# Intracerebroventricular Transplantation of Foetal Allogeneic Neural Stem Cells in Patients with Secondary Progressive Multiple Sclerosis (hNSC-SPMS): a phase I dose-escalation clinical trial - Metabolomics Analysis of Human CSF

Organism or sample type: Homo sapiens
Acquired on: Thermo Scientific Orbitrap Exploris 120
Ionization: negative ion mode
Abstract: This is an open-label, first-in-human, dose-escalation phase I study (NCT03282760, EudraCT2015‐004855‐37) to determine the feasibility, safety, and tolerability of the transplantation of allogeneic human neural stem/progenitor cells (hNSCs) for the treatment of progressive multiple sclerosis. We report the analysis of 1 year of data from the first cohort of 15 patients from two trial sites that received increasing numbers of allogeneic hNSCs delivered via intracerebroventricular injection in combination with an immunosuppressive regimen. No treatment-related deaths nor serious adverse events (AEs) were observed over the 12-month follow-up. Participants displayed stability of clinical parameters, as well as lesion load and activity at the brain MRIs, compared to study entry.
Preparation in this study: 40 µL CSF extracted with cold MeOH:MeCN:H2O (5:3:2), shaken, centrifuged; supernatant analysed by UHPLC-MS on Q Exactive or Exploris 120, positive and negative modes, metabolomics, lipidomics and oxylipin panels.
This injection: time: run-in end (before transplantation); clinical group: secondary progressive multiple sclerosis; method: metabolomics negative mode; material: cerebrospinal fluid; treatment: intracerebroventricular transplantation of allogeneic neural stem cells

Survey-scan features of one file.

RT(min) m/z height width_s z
2.61 613.1300 8.1e4 3 -
2.61 655.4216 4.6e5 1 1
2.61 68.9958 3.8e5 22 -
2.61 691.3985 2.1e5 1 -
2.61 659.0270 1.8e5 1 -
2.61 316.0748 1.2e5 4 -
2.62 616.1048 7.9e5 2 1
2.62 357.0139 6.7e5 2 1
2.62 389.0766 5.8e5 1 1
2.62 674.1285 4.2e5 1 -
2.62 600.1097 4.0e5 1 1
2.62 299.0441 3.8e5 2 -
2.62 804.1069 3.1e5 4 -
2.62 675.1290 3.0e5 1 -
2.62 167.0201 2.8e5 1 -
2.62 315.0578 2.5e5 1 -
2.62 377.0038 2.0e5 2 -
2.62 932.1309 1.8e5 6 1
2.62 450.0434 1.8e5 2 -
2.62 577.0845 1.6e5 3 -
2.62 535.0984 1.3e5 2 -
2.62 307.1945 1.2e5 2 -
2.62 393.0164 1.2e5 2 -
2.62 787.0517 9.1e4 1 -
2.62 224.8035 8.5e4 2 -
2.62 318.9799 8.3e4 1 -
2.62 893.1561 1.0e6 6 -
2.62 809.1330 3.3e5 6 -
2.62 277.2174 3.1e5 1 -
2.62 791.1428 3.1e5 4 -
2.62 581.1041 2.1e5 2 1
2.62 723.1075 1.9e5 1 -
2.62 520.1044 1.6e5 3 -
2.62 467.1234 1.5e5 2 -
2.62 671.0449 1.5e5 2 -
2.62 403.2886 1.4e5 9 -
2.62 408.2686 1.2e5 3 -
2.62 424.0741 1.1e5 9 -
2.62 158.8709 8.6e4 4 -
2.62 545.0621 8.6e4 1 -
2.62 179.0350 6.5e4 2 -
2.63 790.1452 3.4e5 5 -
2.63 451.0403 1.5e5 2 -
2.63 221.8005 8.3e4 4 -
2.63 725.0871 1.5e6 1 1
2.63 391.0195 5.3e5 2 -
2.63 327.2330 5.3e5 1 1
2.63 449.0435 5.0e5 2 -
2.63 676.1080 4.2e5 1 1
2.63 595.1016 3.1e5 2 -
2.63 553.1093 3.0e5 2 -
2.63 613.0758 2.6e5 3 1
2.63 752.1058 2.5e5 2 -
2.63 753.2262 2.1e5 1 1
2.63 807.1578 1.5e5 3 -
2.63 451.0226 1.0e5 2 -
2.63 168.9893 8.6e4 4 -
2.64 136.8632 4.7e5 6 -
2.64 671.2677 3.5e5 1 1
2.64 649.0529 2.4e5 2 1
2.64 681.2965 2.1e5 1 -
2.64 698.2865 1.5e5 1 -
2.64 433.0119 1.2e5 3 -
2.64 537.1141 1.2e5 2 1
2.64 654.0857 9.6e4 3 -
2.64 833.5179 6.5e4 2 -
2.65 804.1609 1.1e6 4 1
2.65 674.1285 7.1e5 1 1
2.65 149.0096 6.6e5 1 -
2.65 789.1446 5.1e5 3 -
2.65 861.0747 3.7e5 3 1
2.65 569.4972 2.9e5 1 -
2.65 810.1315 2.2e5 4 -
2.65 241.0390 1.9e5 2 -
2.65 819.1365 1.7e5 1 -
2.65 792.1426 1.3e5 4 -
2.65 321.2050 1.2e5 1 -
2.65 825.1419 8.2e4 6 1
2.65 949.1404 7.8e4 1 -
2.65 673.1519 6.8e4 1 -
2.65 223.7983 6.6e4 2 -
2.65 298.0463 5.3e5 1 -
2.65 315.0579 4.2e5 1 -
2.65 657.1381 1.4e5 1 -
2.65 611.1327 1.4e5 1 -
2.65 160.0377 1.2e5 10 -
2.65 387.2751 1.1e5 2 -
2.65 652.0503 7.0e4 2 -
2.66 537.1321 6.4e5 1 1
2.66 65.0145 4.7e5 5 -
2.66 93.0205 1.2e5 4 -
2.66 786.1447 9.4e4 4 -
2.66 725.0871 1.1e6 1 -
2.66 727.0843 7.7e5 2 1
2.67 375.2753 7.1e5 1 1
2.67 513.0877 5.1e5 1 1
2.67 477.1109 2.8e5 1 -
2.67 351.2307 2.1e5 1 -
2.67 463.3277 1.8e5 1 -
2.67 284.2677 1.1e5 8 -
2.67 505.0514 9.5e4 7 -
2.67 454.2741 9.4e4 4 -
2.67 133.9917 6.9e4 8 -
2.68 374.1169 1.1e6 2 1
2.68 521.1373 6.5e5 2 1
2.68 297.1531 5.2e5 9 1
2.68 94.9807 3.2e5 2 -
2.68 99.9257 3.1e5 2 -
2.68 753.1038 2.9e5 2 1
2.68 790.0357 2.5e5 1 -
2.68 87.0088 2.2e5 11 -
2.68 326.1878 2.1e5 4 -
2.68 663.0528 2.0e5 1 -
2.68 161.9137 2.0e5 1 -
2.68 112.9551 1.7e5 7 -
2.68 581.0497 1.6e5 4 -
2.68 449.0979 1.5e5 1 -
2.68 240.0771 1.4e5 2 -
2.68 293.1793 1.4e5 3 -
2.68 372.2940 1.3e5 6 -
2.68 157.0870 1.1e5 7 -
2.68 143.0714 1.0e5 2 -
2.68 135.9452 9.6e4 3 -
2.68 187.0976 8.8e4 8 -
2.68 729.1417 8.6e4 2 -
2.68 279.1636 8.4e4 8 -
2.68 391.0732 7.3e4 3 -
2.68 623.2058 1.4e6 1 1
2.68 112.9880 7.4e5 13 -
2.68 89.0244 6.2e5 4 -
2.68 281.0702 5.8e5 2 -
2.68 315.0931 5.8e5 2 -
2.68 221.1214 5.6e5 9 -
2.68 659.0272 4.8e5 2 1
2.68 375.1139 4.8e5 2 -
2.68 127.0013 4.6e5 2 -
2.68 593.1772 4.1e5 1 1
2.68 149.0608 3.7e5 1 -
2.68 103.0401 3.6e5 2 -
2.68 275.0544 3.4e5 2 -
2.68 130.9573 3.3e5 1 -
2.68 119.9470 3.0e5 2 -
2.68 317.0370 3.0e5 1 -
2.68 128.0353 2.5e5 1 -
2.68 121.0296 2.2e5 1 -
2.68 408.9979 2.0e5 1 -
2.68 428.3381 1.9e5 2 -
2.68 749.0773 1.9e5 1 -
2.68 146.9660 1.8e5 2 -
2.68 101.0244 1.8e5 4 -
2.68 323.1895 1.7e5 2 -
2.68 391.2888 1.7e5 2 -
2.68 313.2384 1.7e5 1 -
2.68 92.9280 1.7e5 2 -
2.68 410.9950 1.6e5 1 -
2.68 156.9123 1.6e5 2 -
2.68 277.0514 1.5e5 2 -
2.68 163.0401 1.5e5 2 -
2.68 354.1047 1.5e5 1 -
2.68 751.0752 1.4e5 1 -
2.68 136.9913 1.4e5 1 -
2.68 365.0883 1.4e5 3 -
2.68 156.0013 1.3e5 1 -
2.68 469.2925 1.3e5 2 -
2.68 282.0698 1.1e5 1 -
2.68 134.0472 1.1e5 2 -
2.68 157.1234 1.1e5 7 -
2.68 156.9909 1.1e5 2 -
2.68 179.0563 1.0e5 3 -
2.68 309.2046 9.8e4 1 -
2.68 173.0456 9.6e4 2 -
2.68 404.2933 9.4e4 1 -
2.68 481.3021 9.4e4 2 -
2.68 126.9359 8.9e4 7 -
2.68 160.9374 8.7e4 3 -
2.68 419.1517 7.5e4 6 -
2.68 198.9316 6.7e4 5 -
2.68 227.2017 1.0e6 2 1
2.68 731.0663 9.0e5 2 1
2.68 349.0728 8.6e5 2 1
2.68 88.0040 5.0e5 3 -
2.68 129.0557 3.0e5 2 -
2.68 785.0538 2.9e5 2 1
2.68 143.9915 2.9e5 1 -
2.68 348.0748 2.8e5 1 -
2.68 172.9580 2.2e5 1 -
2.68 788.0512 1.9e5 1 -
2.68 171.1027 1.4e5 2 -
2.68 159.0663 1.4e5 1 -
2.68 383.1566 1.2e5 2 -
2.68 277.1842 1.2e5 3 -
2.68 535.4026 1.2e5 6 -
2.68 179.0350 1.2e5 3 -
2.68 89.0421 1.2e5 2 -
2.68 221.0668 1.2e5 4 -
2.68 171.1391 1.1e5 6 -
2.68 285.0831 1.1e5 2 -
2.68 281.2485 1.1e5 2 -
2.68 257.1758 1.1e5 2 -
2.68 112.9993 1.1e5 3 -
